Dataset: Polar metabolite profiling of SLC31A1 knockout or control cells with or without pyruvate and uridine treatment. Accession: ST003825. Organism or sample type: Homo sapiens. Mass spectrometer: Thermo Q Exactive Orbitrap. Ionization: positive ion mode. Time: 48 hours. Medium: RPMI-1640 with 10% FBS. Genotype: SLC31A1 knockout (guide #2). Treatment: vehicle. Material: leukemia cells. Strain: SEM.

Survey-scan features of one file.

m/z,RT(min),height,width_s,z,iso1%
164.067,19.83,3.5e5,80,-,-
186.944,19.83,9.6e4,38,-,-
194.085,19.83,3.3e4,58,-,-
257.038,19.83,2.9e4,44,-,-
102.013,19.83,2.8e4,66,-,-
221.017,19.86,7.6e4,34,-,-
139.018,19.86,7.5e4,67,-,-
362.897,19.86,5.9e4,34,-,-
163.133,19.86,5.3e4,108,-,-
400.855,19.86,4.0e4,27,-,-
266.915,19.86,2.7e4,34,-,-
123.040,19.88,1.9e5,84,-,-
239.139,19.88,1.6e5,89,-,-
182.077,19.88,1.4e5,70,-,-
221.003,19.88,3.9e4,11,-,-
242.985,19.88,3.4e4,9,-,-
166.064,19.91,5.2e4,80,-,-
161.050,19.94,3.0e5,63,-,-
197.017,19.94,1.3e5,39,-,-
273.960,19.94,5.4e4,23,-,-
141.051,19.94,4.0e4,38,-,-
215.027,19.94,3.7e4,36,-,-
300.896,19.94,3.5e4,44,-,-
234.077,19.94,3.0e4,102,-,-
216.011,19.94,2.8e4,22,-,-
82.014,19.94,2.6e4,67,-,-
137.050,19.96,9.0e4,55,-,-
438.839,19.96,6.5e4,19,-,-
190.107,19.96,4.4e4,102,-,-
175.090,19.96,4.4e4,107,-,-
165.068,19.96,3.7e4,67,-,-
120.023,19.96,3.0e4,59,-,-
378.899,19.96,2.7e4,16,-,-
360.863,19.96,2.7e4,25,-,-
298.993,19.96,2.6e4,19,-,-
